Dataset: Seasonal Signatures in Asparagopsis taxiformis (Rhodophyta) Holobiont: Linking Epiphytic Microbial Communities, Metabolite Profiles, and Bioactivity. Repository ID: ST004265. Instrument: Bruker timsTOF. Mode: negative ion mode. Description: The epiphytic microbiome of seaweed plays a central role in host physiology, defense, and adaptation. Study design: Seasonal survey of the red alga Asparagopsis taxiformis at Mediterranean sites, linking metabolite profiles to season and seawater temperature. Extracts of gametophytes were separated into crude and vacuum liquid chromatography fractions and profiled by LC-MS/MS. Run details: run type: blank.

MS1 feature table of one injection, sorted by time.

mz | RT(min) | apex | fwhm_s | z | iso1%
533.3523 | 10.97 | 6.9e4 | 39 | 1 | 40
423.0276 | 10.97 | 6.5e4 | 14 | 1 | 11
641.5732 | 10.97 | 4.2e4 | 37 | 1 | 54
653.4591 | 10.97 | 4.2e4 | 26 | 1 | 49
239.0779 | 10.97 | 4.1e4 | 60 | 1 | 16
409.0120 | 10.97 | 2.9e4 | 14 | 1 | 12
551.3629 | 10.97 | 2.4e4 | 39 | 1 | 47
593.3741 | 10.97 | 2.3e4 | 44 | 1 | 52
821.6459 | 10.97 | 1.2e4 | 23 | 1 | 74
578.2693 | 10.97 | 1.1e4 | 14 | 1 | 28
705.5803 | 10.97 | 1.1e4 | 21 | 1 | 46
611.3299 | 10.97 | 1.1e4 | 51 | 1 | 49
569.3290 | 10.97 | 1.0e4 | 20 | 1 | 44
715.6096 | 10.97 | 9.7e3 | 58 | - | -
597.3682 | 10.97 | 9.0e3 | 34 | 1 | 49
663.4880 | 10.97 | 9.0e3 | 83 | 1 | 50
724.6460 | 10.97 | 8.7e3 | 44 | 1 | 45
726.6255 | 10.97 | 8.7e3 | 35 | 1 | 48
729.6262 | 10.97 | 6.4e3 | 36 | 1 | 62
639.5207 | 10.97 | 6.3e3 | 29 | 1 | 52
718.5960 | 10.97 | 5.9e3 | 21 | 1 | 60
761.5779 | 10.97 | 5.9e3 | 60 | 1 | 71
723.4547 | 10.97 | 5.8e3 | 63 | 1 | 59
653.5365 | 10.97 | 5.5e3 | 32 | 1 | 53
537.3931 | 10.97 | 4.3e3 | 44 | 1 | 45
525.3109 | 10.97 | 4.2e3 | 63 | 1 | 42
755.5280 | 10.97 | 4.2e3 | 23 | 1 | 62
698.6301 | 10.97 | 4.2e3 | 48 | 1 | 51
647.3063 | 10.97 | 4.1e3 | 23 | - | -
357.3197 | 10.97 | 4.1e3 | 37 | - | -
765.5552 | 10.97 | 4.0e3 | 23 | 1 | 63
759.6176 | 10.97 | 3.7e3 | 57 | - | -
479.3050 | 10.97 | 3.6e3 | 51 | - | -
839.5446 | 10.97 | 3.5e3 | 20 | 1 | 52
815.5878 | 10.97 | 2.9e3 | 32 | 1 | 55
443.1418 | 10.97 | 2.9e3 | 52 | - | -
705.4744 | 10.97 | 2.8e3 | 14 | - | -
585.3601 | 10.97 | 2.8e3 | 54 | 1 | 53
651.6049 | 10.97 | 2.8e3 | 49 | - | -
611.3836 | 10.97 | 2.7e3 | 49 | 1 | 59
721.4992 | 10.97 | 2.6e3 | 30 | - | -
253.0937 | 10.97 | 2.6e3 | 49 | - | -
719.1018 | 10.97 | 2.5e3 | 11 | 2 | 141
199.1705 | 10.97 | 2.5e3 | 42 | - | -
801.5419 | 10.97 | 2.5e3 | 13 | - | -
705.0198 | 10.97 | 2.4e3 | 13 | - | -
704.7333 | 10.97 | 2.4e3 | 11 | - | -
779.5684 | 10.97 | 2.3e3 | 36 | - | -
363.1851 | 10.97 | 2.3e3 | 84 | - | -
718.9625 | 10.97 | 2.2e3 | 9 | - | -
718.8355 | 10.97 | 2.2e3 | 11 | 3 | 101
645.5139 | 10.97 | 2.1e3 | 51 | - | -
762.6204 | 10.97 | 2.0e3 | 63 | - | -
718.6938 | 10.97 | 1.9e3 | 11 | - | -
682.6301 | 10.97 | 1.9e3 | 38 | - | -
115.0402 | 10.97 | 1.8e3 | 17 | - | -
705.8277 | 10.97 | 1.8e3 | 9 | - | -
237.0985 | 10.97 | 1.7e3 | 62 | - | -
514.2732 | 10.97 | 1.6e3 | 9 | - | -
725.4989 | 10.97 | 1.6e3 | 9 | - | -
325.1847 | 10.97 | 1.6e3 | 39 | - | -
681.4843 | 10.97 | 1.6e3 | 24 | - | -
708.6512 | 10.97 | 1.6e3 | 16 | - | -
704.2994 | 11.00 | 1.4e6 | 14 | 1 | 30
312.2912 | 11.00 | 4.3e5 | 14 | 1 | 22
694.2706 | 11.00 | 3.7e5 | 13 | 1 | 29
519.3908 | 11.00 | 2.9e5 | 83 | - | -
509.3620 | 11.00 | 2.3e5 | 29 | 1 | 37
449.2946 | 11.00 | 4.8e4 | 92 | 1 | 37
587.3397 | 11.00 | 4.5e4 | 26 | 1 | 44
305.1978 | 11.00 | 4.2e4 | 80 | - | -
579.3578 | 11.00 | 3.7e4 | 63 | 1 | 42
785.6696 | 11.00 | 3.0e4 | 54 | 1 | 63
598.2754 | 11.00 | 2.5e4 | 13 | 1 | 30
365.1645 | 11.00 | 1.8e4 | 57 | 1 | 31
658.2922 | 11.00 | 1.6e4 | 13 | 1 | 32
831.6750 | 11.00 | 9.4e3 | 68 | 1 | 67
638.2879 | 11.00 | 8.3e3 | 14 | 1 | 36
849.5734 | 11.00 | 5.4e3 | 16 | 1 | 55
621.3528 | 11.00 | 5.0e3 | 16 | 1 | 46
172.9581 | 11.00 | 4.8e3 | 53 | - | -
719.5510 | 11.00 | 4.7e3 | 17 | 1 | 53
740.6410 | 11.00 | 4.6e3 | 33 | 1 | 45
863.5879 | 11.00 | 4.5e3 | 13 | 1 | 55
710.2655 | 11.00 | 4.1e3 | 13 | - | -
737.4704 | 11.00 | 3.8e3 | 23 | 1 | 57
501.4164 | 11.00 | 3.3e3 | 61 | - | -
845.6372 | 11.00 | 3.3e3 | 30 | - | -
539.3267 | 11.00 | 3.2e3 | 54 | 1 | 44
731.4360 | 11.00 | 3.1e3 | 30 | 1 | 66
121.0295 | 11.00 | 3.1e3 | 26 | - | -
657.3350 | 11.00 | 3.0e3 | 46 | 1 | 56
694.6346 | 11.00 | 2.9e3 | 24 | 1 | 51
561.4391 | 11.00 | 2.9e3 | 38 | 1 | 50
719.0647 | 11.00 | 2.7e3 | 13 | - | -
713.4264 | 11.00 | 2.6e3 | 24 | 1 | 68
705.1024 | 11.00 | 2.6e3 | 11 | - | -
174.0774 | 11.00 | 2.5e3 | 35 | - | -
719.4894 | 11.00 | 2.5e3 | 14 | 3 | 95
704.7475 | 11.00 | 2.5e3 | 7 | 3 | 99
705.6747 | 11.00 | 2.4e3 | 11 | - | -
705.7436 | 11.00 | 2.4e3 | 11 | - | -
723.4974 | 11.00 | 2.4e3 | 31 | - | -
719.1299 | 11.00 | 2.4e3 | 11 | - | -
311.1177 | 11.00 | 2.3e3 | 57 | - | -
718.8749 | 11.00 | 2.2e3 | 9 | - | -
194.9061 | 11.00 | 2.2e3 | 17 | - | -
797.5549 | 11.00 | 2.2e3 | 32 | - | -
705.1508 | 11.00 | 2.2e3 | 11 | - | -
171.1028 | 11.00 | 2.1e3 | 72 | - | -
722.3018 | 11.00 | 2.1e3 | 17 | - | -
773.6330 | 11.00 | 2.0e3 | 39 | - | -
719.7783 | 11.00 | 1.8e3 | 13 | 3 | 90
221.1546 | 11.00 | 1.8e3 | 63 | - | -
343.2678 | 11.00 | 1.7e3 | 88 | - | -
773.5421 | 11.03 | 1.3e5 | 12 | 1 | 47
787.5576 | 11.03 | 1.0e5 | 12 | 1 | 45
763.5136 | 11.03 | 4.1e4 | 13 | 1 | 44
821.5419 | 11.03 | 1.8e4 | 14 | 1 | 52
727.5369 | 11.03 | 1.6e4 | 12 | 1 | 46
835.5580 | 11.03 | 1.2e4 | 14 | 1 | 62
850.5060 | 11.03 | 6.2e3 | 23 | 1 | 48
811.5129 | 11.03 | 5.8e3 | 18 | 1 | 52
732.3309 | 11.03 | 5.6e3 | 22 | 1 | 35
746.3459 | 11.03 | 4.2e3 | 20 | 1 | 38
299.0448 | 11.03 | 4.1e3 | 61 | - | -
403.3251 | 11.03 | 4.0e3 | 76 | - | -
801.5723 | 11.03 | 4.0e3 | 32 | 1 | 49
307.1960 | 11.03 | 4.0e3 | 71 | - | -
864.5215 | 11.03 | 3.7e3 | 27 | 1 | 53
452.0176 | 11.03 | 3.3e3 | 8 | - | -
437.4365 | 11.03 | 3.3e3 | 46 | - | -
884.5473 | 11.03 | 2.9e3 | 19 | 1 | 65
629.4922 | 11.03 | 2.8e3 | 26 | - | -
523.3926 | 11.03 | 2.5e3 | 85 | - | -
455.2716 | 11.03 | 2.5e3 | 58 | - | -
555.2668 | 11.03 | 2.5e3 | 98 | - | -
874.5187 | 11.03 | 2.5e3 | 23 | 1 | 64
704.8824 | 11.03 | 2.3e3 | 13 | - | -
704.9032 | 11.03 | 2.2e3 | 9 | - | -
601.3550 | 11.03 | 2.1e3 | 26 | - | -
705.1794 | 11.03 | 2.1e3 | 11 | 3 | 118
755.4256 | 11.03 | 2.1e3 | 25 | - | -
615.3624 | 11.03 | 2.0e3 | 63 | - | -
411.1698 | 11.03 | 2.0e3 | 85 | - | -
618.2817 | 11.03 | 2.0e3 | 11 | - | -
798.5573 | 11.03 | 1.9e3 | 19 | - | -
129.0558 | 11.03 | 1.9e3 | 50 | - | -
340.3234 | 11.03 | 1.6e3 | 19 | - | -
648.3118 | 11.06 | 1.9e4 | 10 | 1 | 31
668.3183 | 11.06 | 1.4e4 | 10 | 1 | 31
662.3279 | 11.06 | 9.2e3 | 10 | 1 | 41
840.4776 | 11.06 | 5.7e3 | 28 | 1 | 47
682.3332 | 11.06 | 5.5e3 | 10 | - | -
419.1516 | 11.06 | 4.8e3 | 68 | 1 | 35
515.2816 | 11.06 | 3.9e3 | 46 | - | -
804.5005 | 11.06 | 3.5e3 | 27 | 1 | 62
116.9286 | 11.09 | 1.2e5 | 112 | - | -
127.0015 | 11.09 | 4.7e3 | 46 | - | -
311.2958 | 11.11 | 7.7e3 | 7 | - | -
114.9342 | 11.11 | 7.3e3 | 51 | - | -
118.9266 | 11.11 | 3.4e3 | 58 | - | -
791.5417 | 11.11 | 1.9e3 | 30 | - | -
218.8309 | 11.13 | 2.3e3 | 15 | - | -
692.2649 | 11.13 | 2.0e3 | 5 | - | -
886.5577 | 11.13 | 1.6e3 | 17 | - | -
872.5441 | 11.15 | 1.7e3 | 20 | - | -
117.9287 | 11.17 | 1.4e4 | 111 | - | -
337.3121 | 11.17 | 1.9e3 | 4 | - | -
434.3091 | 11.19 | 2.5e4 | 7 | 1 | 30
343.0210 | 11.19 | 3.9e3 | 5 | - | -
644.5483 | 11.21 | 2.5e3 | 12 | - | -
115.9208 | 11.21 | 2.1e3 | 63 | - | -
292.8920 | 11.21 | 1.9e3 | 15 | - | -
598.5419 | 11.22 | 4.6e3 | 15 | 1 | 43
634.5180 | 11.22 | 2.8e3 | 16 | - | -
302.9879 | 11.24 | 2.7e3 | 13 | - | -
320.9988 | 11.28 | 3.4e3 | 13 | - | -
353.3430 | 11.34 | 8.2e3 | 11 | 1 | 23
282.2807 | 11.36 | 3.6e4 | 10 | 1 | 20
672.2729 | 11.36 | 6.4e3 | 10 | 1 | 43
799.5568 | 11.36 | 3.0e3 | 40 | 1 | 52
686.3087 | 11.38 | 1.9e5 | 10 | 1 | 31
700.3244 | 11.38 | 6.4e4 | 11 | 1 | 31
640.3025 | 11.38 | 4.4e3 | 12 | 1 | 31
496.2819 | 11.38 | 3.2e3 | 11 | - | -
391.0210 | 11.38 | 2.7e3 | 9 | - | -
529.4625 | 11.38 | 2.3e3 | 62 | - | -
813.5728 | 11.38 | 1.9e3 | 17 | - | -
680.3177 | 11.38 | 1.9e3 | 10 | - | -
298.2391 | 11.38 | 1.9e3 | 5 | - | -
405.0374 | 11.38 | 1.7e3 | 9 | - | -
676.2796 | 11.41 | 2.1e4 | 11 | 1 | 30
100.9337 | 11.41 | 1.2e4 | 76 | - | -
516.2883 | 11.41 | 7.3e3 | 12 | 1 | 38
476.2759 | 11.41 | 3.8e3 | 12 | - | -
703.2993 | 11.41 | 2.3e3 | 11 | - | -
556.3022 | 11.41 | 1.7e3 | 9 | - | -
789.5286 | 11.43 | 1.9e3 | 18 | - | -
118.9183 | 11.50 | 2.7e4 | 74 | - | -
